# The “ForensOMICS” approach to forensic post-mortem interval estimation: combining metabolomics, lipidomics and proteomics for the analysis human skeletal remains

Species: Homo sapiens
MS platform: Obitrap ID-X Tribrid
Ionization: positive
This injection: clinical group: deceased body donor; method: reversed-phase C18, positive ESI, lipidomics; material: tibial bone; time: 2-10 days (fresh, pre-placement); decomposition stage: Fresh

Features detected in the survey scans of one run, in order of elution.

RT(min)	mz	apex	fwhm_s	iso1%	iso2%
9.58	539.3852	3.2e5	46	-	-
9.58	946.1550	2.9e5	14	-	-
9.58	673.5302	2.8e5	15	-	-
9.58	395.3573	2.5e5	20	-	-
9.59	992.8486	1.6e6	12	64	20
9.59	966.8310	6.5e5	13	58	-
9.59	616.4908	3.1e5	47	-	-
9.59	708.6146	2.9e5	5	-	-
9.59	1035.8636	2.8e5	21	-	-
9.59	597.7523	2.6e5	33	-	-
9.59	710.5197	2.5e5	11	-	-
9.60	889.7686	1.9e6	14	36	-
9.60	907.7001	1.3e6	11	48	-
9.60	847.7224	4.6e5	7	-	-
9.60	733.5522	4.5e5	6	-	-
9.60	1053.7706	3.8e5	11	-	-
9.60	777.5791	3.6e5	4	-	-
9.60	866.7436	3.4e5	16	-	-
9.60	734.6308	3.0e5	3	-	-
9.60	596.5110	2.8e5	7	-	-
9.61	964.8174	1.2e6	14	-	-
9.61	990.8342	1.0e6	12	-	-
9.61	910.7193	6.9e5	9	90	-
9.61	843.7204	4.4e5	7	-	-
9.61	1020.8722	3.3e5	14	-	-
9.61	706.6000	3.0e5	3	-	-
9.61	800.6866	2.9e5	7	-	-
9.61	936.7685	2.5e5	3	-	-
9.61	524.7099	2.4e5	9	-	-
9.62	899.6543	3.7e5	6	-	-
9.63	905.6711	3.6e5	4	84	-
9.63	427.8299	3.3e5	5	-	-
9.63	470.3515	2.9e5	44	-	-
9.63	834.6747	2.8e5	4	147	-
9.63	784.6686	2.6e5	4	-	-
9.63	925.6900	2.5e5	6	-	-
9.64	909.7155	1.8e6	11	-	-
9.64	965.8208	1.0e6	13	-	-
9.64	991.8373	9.4e5	9	-	-
9.64	1168.8517	8.8e5	6	63	-
9.64	1080.7994	8.5e5	12	72	-
9.64	590.5881	8.4e5	4	39	-
9.64	825.6987	6.5e5	15	-	-
9.64	969.7738	5.0e5	12	-	-
9.64	630.5814	4.4e5	3	-	-
9.64	1096.7944	4.4e5	12	-	-
9.64	622.4409	4.1e5	15	-	-
9.64	996.7909	4.1e5	14	65	-
9.64	995.7901	3.5e5	11	-	-
9.64	923.6750	3.0e5	12	-	-
9.64	938.7512	2.9e5	8	-	-
9.64	939.7634	2.9e5	9	-	-
9.64	660.6304	2.7e5	7	-	-
9.64	926.8009	2.5e5	7	-	-
9.64	804.6067	2.5e5	6	-	-
9.65	865.6898	5.8e5	12	59	-
9.66	427.3283	4.0e5	8	-	-
9.66	838.1854	3.6e5	4	-	-
9.66	900.6566	2.7e5	3	-	-
9.68	1018.8654	1.0e6	12	87	-
9.68	810.6829	4.6e5	6	-	-
9.69	861.7377	1.7e6	16	-	-
9.69	935.7310	1.2e6	12	53	-
9.69	933.7155	9.3e5	15	-	-
9.69	952.8170	8.6e5	15	59	24
9.69	872.7362	4.6e5	13	65	-
9.69	1002.8322	4.6e5	26	-	-
9.69	980.8482	4.2e5	5	55	-
9.69	828.6927	3.6e5	3	53	-
9.69	864.7294	3.6e5	15	57	-
9.69	1189.3759	3.4e5	2	73	-
9.70	612.4285	2.5e5	5	-	-
9.70	877.6668	2.5e5	9	-	-
9.70	781.6760	2.4e5	21	-	-
9.70	817.6421	2.4e5	7	-	-
9.71	891.7051	6.8e5	16	72	29
9.71	837.0918	2.7e5	9	-	-
9.71	534.3884	2.7e5	22	-	-
9.73	786.6983	1.1e6	7	57	19
9.73	758.6672	6.7e5	7	49	-
9.74	832.7038	7.9e5	11	-	-
9.74	806.6880	7.0e5	10	-	-
9.74	934.7189	5.4e5	12	-	-
9.74	892.7602	5.2e5	20	73	-
9.74	918.7251	3.7e5	11	-	-
9.74	422.3492	2.7e5	22	-	-
9.74	863.6738	2.4e5	4	-	-
9.75	724.6251	1.1e6	6	53	-
9.75	870.7384	4.9e5	7	68	-
9.75	774.6584	3.5e5	3	-	-
9.75	696.5939	2.9e5	4	-	-
9.77	605.5514	6.1e5	5	35	-
9.77	750.6407	4.3e5	6	-	-
9.78	666.6044	1.0e6	5	46	-
9.78	918.7766	8.4e5	13	-	-
9.78	773.6547	5.0e5	5	-	-
9.78	978.7754	3.6e5	9	-	-
9.78	838.7143	2.5e5	3	-	-
9.78	651.1222	2.5e5	11	-	-
9.79	645.5442	9.1e5	6	43	-
9.79	890.7441	4.5e5	8	59	-
9.80	668.6188	5.0e5	6	54	-
9.80	705.5036	3.3e5	10	69	-
9.81	750.5596	8.8e5	10	53	-
9.81	917.7203	6.1e5	16	-	-
9.81	919.7798	4.8e5	8	-	-
9.82	944.7925	4.6e5	8	-	-
9.82	905.6968	3.7e5	16	-	-
9.82	966.8018	2.7e5	6	68	-
9.82	722.5287	3.9e5	11	45	-
9.82	469.3621	3.3e5	17	-	-
9.82	583.4109	2.9e5	17	-	-
9.83	703.5658	8.4e5	5	68	-
9.83	834.6798	5.1e5	3	56	-
9.85	858.7189	8.5e5	14	67	-
9.85	598.5783	6.9e5	6	37	-
9.85	684.6147	6.3e5	6	46	-
9.85	1011.8611	5.8e5	13	-	-
9.85	663.5721	3.2e5	6	-	-
9.85	603.5337	2.7e5	3	-	-
9.85	581.5515	2.6e5	2	-	-
9.85	1014.8024	2.5e5	8	-	-
9.86	624.5936	1.0e6	5	42	-
9.86	369.3530	7.6e5	6	29	-
9.86	820.7036	7.4e5	7	70	-
9.86	923.7745	6.8e5	13	-	-
9.86	656.5836	5.7e5	5	53	-
9.86	987.7821	2.9e5	17	-	-
9.86	607.5674	2.9e5	5	-	-
9.86	837.0913	2.4e5	3	-	-
9.87	721.7196	3.2e5	5	-	-
9.87	732.5821	3.1e5	5	-	-
9.87	686.5862	2.5e5	5	-	-
9.89	906.2604	1.8e6	4	-	-
9.89	907.2611	1.7e6	4	80	47
9.89	848.7346	1.3e6	5	53	-
9.89	980.7919	1.2e6	12	-	-
9.89	976.8175	1.2e6	17	70	-
9.89	922.7707	1.1e6	17	-	-
9.89	884.7353	1.1e6	12	62	-
9.89	1036.8755	1.0e6	10	73	29
9.89	952.7605	8.8e5	14	61	-
9.89	734.5227	8.1e5	3	-	-
9.89	910.7511	7.5e5	12	53	-
9.89	677.6928	7.3e5	5	53	-
9.89	622.4406	5.1e5	3	-	-
9.89	736.7305	3.7e5	3	-	-
9.89	616.9613	3.6e5	7	-	-
9.89	1053.7700	3.5e5	8	-	-
9.89	692.6631	3.4e5	6	-	-
9.89	660.5173	3.1e5	35	-	-
9.89	1003.8362	3.0e5	24	-	-
9.89	946.1550	2.9e5	2	-	-
9.89	572.4644	2.8e5	8	-	-
9.89	1012.8620	2.8e5	13	-	-
9.89	585.4418	2.6e5	41	-	-
9.89	528.4384	2.5e5	25	-	-
9.89	965.7183	2.5e5	13	-	-
9.89	612.4281	2.4e5	10	65	-
9.90	1008.8397	9.8e5	18	-	-
9.90	874.7498	4.7e5	14	49	-
9.90	651.6768	4.4e5	4	-	-
9.90	936.7661	4.3e5	13	-	-
9.90	707.7029	3.4e5	3	-	-
9.90	541.4153	2.6e5	40	-	-
9.90	844.5875	2.4e5	18	-	-
9.91	924.1409	4.8e5	7	-	-
9.91	1097.7977	2.9e5	24	-	-
9.91	554.4635	2.8e5	7	-	-
9.91	864.6263	2.4e5	15	-	-
9.93	1010.8563	1.0e6	13	-	-
9.93	667.6725	9.9e5	5	55	-
9.93	674.6455	6.2e5	6	49	-
9.93	902.7841	4.3e5	5	-	-
9.93	1013.8001	3.6e5	15	-	-
9.93	682.5987	3.1e5	8	-	-
9.93	945.6532	2.9e5	12	-	-
9.93	804.5682	2.7e5	17	-	-
9.93	436.4008	2.6e5	11	-	-
9.95	1009.8443	7.0e5	16	-	-
9.95	1125.8294	5.9e5	5	-	-
9.95	899.6743	4.3e5	5	52	-
9.95	646.6036	3.5e5	3	-	-
9.95	831.7226	3.2e5	5	-	-
9.95	1141.8238	3.0e5	12	-	-
9.95	999.8089	3.0e5	25	-	-
9.95	857.6839	2.8e5	9	-	-
9.96	647.4598	1.7e6	9	47	11
9.96	881.7617	1.6e6	11	-	-
9.96	725.6280	3.0e5	4	-	-
9.97	883.7002	1.4e6	10	52	22
9.97	978.7761	3.2e5	19	-	-
9.97	651.1224	3.2e5	6	-	-
9.97	1006.8089	2.8e5	22	-	-
9.97	607.7647	2.6e5	21	-	-
9.98	696.5938	5.6e5	5	66	-
9.99	925.6900	7.5e5	9	-	-
9.99	796.6993	6.1e5	9	55	-
9.99	768.6718	6.1e5	4	48	-
9.99	724.6252	5.4e5	5	-	-
9.99	975.8390	3.0e5	7	-	-
10.00	736.6453	4.8e5	11	-	-
10.00	651.4571	2.4e5	9	-	-
10.01	524.7098	3.5e5	6	-	-
10.01	799.6433	2.7e5	6	-	-
10.01	660.5934	2.5e5	4	-	-
10.02	709.6178	2.5e5	13	-	-
10.03	870.7240	3.4e5	11	-	-
10.04	926.6931	4.3e5	9	-	-
10.04	900.7663	3.7e5	19	-	-
10.04	979.7784	2.5e5	16	-	-
10.05	771.0525	5.0e5	18	-	-
10.05	896.7402	3.3e5	5	-	-
10.05	973.8274	3.0e5	15	-	-
10.06	662.6456	1.7e6	4	47	13
10.06	717.5216	3.2e5	10	-	-
10.06	801.6966	3.1e5	10	-	-
10.06	622.4410	2.6e5	7	-	-
10.06	735.0246	2.5e5	21	-	-
10.06	690.9979	2.4e5	4	-	-
10.06	951.7055	6.4e5	8	45	43
10.06	644.6352	3.9e5	5	-	-
10.06	959.7296	2.6e5	28	-	-
10.07	937.7462	1.9e6	12	21	-
10.07	994.8624	1.9e6	15	58	18
10.07	911.7296	1.8e6	10	-	-
10.07	1020.8807	1.8e6	16	74	24
10.07	822.7187	1.8e6	9	55	12
10.07	981.7945	8.9e5	21	-	-
10.07	997.8059	6.8e5	13	-	-
10.07	971.7911	5.7e5	12	-	-
10.07	972.8251	4.9e5	5	-	-
10.07	726.6403	3.7e5	13	-	-
10.07	1002.8370	3.1e5	7	-	-
10.07	963.7822	3.1e5	6	-	-
10.07	841.6896	3.0e5	7	-	-
10.07	572.4644	2.8e5	22	-	-
10.07	476.3077	2.8e5	21	-	-
10.08	836.7339	1.8e6	13	70	-
10.08	827.7136	1.5e6	12	-	-
10.08	664.5885	8.3e5	5	55	-
10.08	529.4626	7.7e5	5	49	-
10.08	734.6311	7.0e5	6	-	-
10.08	732.6298	3.7e5	7	-	-
10.08	725.6093	3.5e5	4	-	-
10.08	762.6615	3.2e5	8	-	-
10.08	545.4572	3.2e5	4	-	-
10.08	710.6288	2.9e5	16	-	-
10.08	473.3999	2.8e5	3	-	-
10.08	536.4047	2.8e5	5	-	-
10.09	867.7051	1.1e6	12	54	-
10.09	682.5990	4.1e5	4	-	-
10.09	524.3758	4.0e5	14	-	-
10.09	598.0864	3.8e5	6	-	-
10.09	563.7384	3.5e5	18	-	-
10.09	448.3386	2.7e5	4	-	-
10.10	708.6150	6.3e5	11	-	-
10.10	733.6335	3.0e5	6	-	-
10.10	698.6089	2.7e5	8	-	-
10.11	828.7168	8.9e5	12	-	-
10.11	843.5843	8.3e5	5	-	-
10.11	682.9999	5.2e5	4	-	-
10.11	870.7563	4.5e5	8	72	-
10.11	607.7656	3.8e5	3	-	-
10.11	990.8144	3.6e5	20	-	-
10.11	735.6335	3.3e5	10	-	-
10.11	1018.8618	3.2e5	17	-	-
10.11	668.9845	3.0e5	21	-	-
10.11	843.7066	2.9e5	14	-	-
10.11	700.5585	2.9e5	22	-	-
10.11	737.6488	2.9e5	10	-	-
10.11	974.8405	2.7e5	6	-	-
10.11	760.6464	2.6e5	13	-	-
10.11	968.1669	2.5e5	6	-	-
10.11	443.3378	2.5e5	7	-	-
10.11	612.5049	2.4e5	3	-	-
10.12	534.3884	4.5e5	9	-	-
10.12	788.6765	3.0e5	2	-	-
10.13	624.6298	1.4e6	5	51	-
10.15	804.6061	2.5e5	12	-	-
10.16	835.7224	4.7e5	18	-	-
10.16	866.7433	4.6e5	11	51	-
10.16	421.3537	3.8e5	4	-	-
10.16	646.6502	3.2e5	5	-	-
10.16	902.6295	2.7e5	17	-	-
10.17	550.4203	6.4e5	6	-	-
10.17	668.6560	5.5e5	6	53	-
10.17	583.4112	3.8e5	24	-	-
10.17	612.7617	3.5e5	3	-	-
10.17	448.3387	3.3e5	5	-	-
10.17	549.0633	3.1e5	18	-	-
10.17	422.3493	3.1e5	16	-	-
10.17	407.3379	2.6e5	18	-	-
10.19	616.9609	3.5e5	9	-	-
10.19	896.7736	3.2e5	5	64	-
10.20	920.7401	1.5e6	12	-	-
10.20	673.5300	2.5e5	13	-	-
10.20	620.6336	1.6e6	5	42	-
10.20	843.7315	1.6e6	4	58	17
10.20	892.7605	1.5e6	8	45	-
10.20	920.7916	1.4e6	10	71	-
10.20	834.7190	8.7e5	18	-	-
10.20	1016.8485	4.0e5	4	61	-
10.20	690.9981	2.7e5	12	-	-
10.20	646.9716	2.7e5	11	-	-
10.21	946.8090	1.2e6	10	-	-
10.21	658.6122	1.2e6	5	48	-
10.21	666.6409	4.7e5	4	43	-
10.21	536.4049	3.3e5	4	-	-
10.21	991.8169	3.0e5	17	-	-
10.22	919.7811	7.2e5	6	-	-
10.22	578.0797	7.0e5	3	-	-
10.22	681.6881	4.8e5	5	57	-
10.22	645.5618	4.3e5	7	-	-
10.22	568.7359	3.7e5	30	-	-
10.22	1044.8793	3.0e5	17	62	-
10.23	869.7229	1.0e6	17	-	-
10.23	922.8051	2.8e5	15	-	-
10.23	651.4571	2.6e5	8	-	-
10.24	980.2794	1.5e6	5	-	-
10.24	597.7520	2.4e5	16	98	-
10.25	981.2802	1.5e6	5	99	60
10.25	519.3782	3.7e5	8	-	-
10.25	680.8080	2.7e5	7	-	-
10.26	964.7965	1.4e6	18	86	-
10.26	891.7055	8.6e5	11	-	-
10.26	947.8115	8.4e5	11	-	-
10.26	534.0536	5.6e5	27	-	-
10.26	870.7264	5.5e5	16	-	-
10.26	936.7663	5.1e5	9	-	-
10.26	962.7815	3.7e5	10	-	-
10.26	905.6980	3.5e5	10	-	-
10.26	612.4285	3.3e5	4	72	-
10.26	1008.3075	2.9e5	5	88	-
10.26	968.1677	2.5e5	8	-	-
10.27	861.7377	1.3e6	12	-	-
10.27	708.6301	8.8e5	6	51	-
10.27	593.0894	3.6e5	38	-	-
10.27	1141.8231	3.0e5	4	-	-
10.27	951.8048	3.0e5	16	84	-
10.27	598.4535	2.9e5	19	-	-
10.27	528.4384	2.5e5	13	-	-
10.28	378.3592	6.3e5	11	-	-
10.28	972.8240	2.9e5	8	-	-
10.28	469.3622	2.7e5	13	-	-
10.29	383.3322	3.6e5	5	-	-
10.29	959.7302	3.6e5	6	62	-
10.29	944.7375	2.7e5	14	-	-
10.30	865.6901	3.9e5	14	48	-
10.30	878.7793	3.4e5	13	-	-
10.31	850.7494	3.2e5	16	-	-
10.32	876.7657	1.0e6	14	-	-
10.32	917.7205	9.2e5	11	-	-
10.32	904.7973	7.7e5	10	49	-
10.32	892.7087	6.2e5	10	-	-
10.32	931.8185	3.8e5	7	-	-
10.32	843.7070	3.2e5	6	-	-
10.32	943.7330	3.0e5	19	-	-
10.34	945.7492	2.9e5	12	63	-
10.35	902.7814	1.1e6	14	66	-
10.35	877.7695	6.0e5	12	-	-
10.36	885.7161	7.6e5	9	-	-
10.36	918.7235	4.3e5	12	-	-
10.38	710.6447	2.7e5	3	-	-
10.39	703.5668	2.7e5	3	-	-
10.40	726.6409	1.4e6	5	54	16
10.40	927.7059	1.0e6	8	44	17
10.40	760.6471	8.8e5	5	40	-
10.40	698.6095	8.7e5	6	-	-
10.40	663.5721	4.2e5	5	-	-
10.40	923.6381	3.4e5	20	-	-
10.40	660.6660	3.0e5	4	59	-
10.40	788.6774	3.0e5	6	-	-
10.40	638.6457	2.8e5	3	-	-
10.41	676.6614	1.1e6	7	57	-
10.41	680.5991	5.2e5	7	-	-
10.41	994.8517	4.0e5	5	-	-
10.41	999.8324	2.8e5	10	-	-
10.42	684.6154	9.5e5	6	55	-
10.42	1003.8664	2.9e5	7	-	-
10.43	732.6190	7.7e5	5	-	-
10.43	872.7404	4.5e5	8	-	-
10.43	626.6092	3.7e5	5	-	-
10.44	989.8578	4.9e5	14	-	-
10.44	608.6352	4.3e5	5	56	-
10.45	938.7470	1.8e6	9	-	-
10.46	912.7287	1.5e6	8	-	-
10.46	953.7214	8.4e5	8	55	-
10.46	1168.8512	8.1e5	3	-	-
10.46	778.5481	5.0e5	3	-	-
10.46	964.7146	4.5e5	8	-	-
10.46	1052.7677	4.2e5	21	72	-
10.46	865.5966	4.1e5	14	-	-
10.46	949.7230	4.0e5	10	-	-
10.46	902.6297	3.9e5	20	-	-
10.46	946.1545	3.6e5	17	-	-
10.46	844.5878	3.6e5	3	-	-
10.46	888.1125	3.5e5	23	-	-
10.46	1185.8486	3.2e5	9	-	-
10.46	921.6938	2.7e5	11	-	-
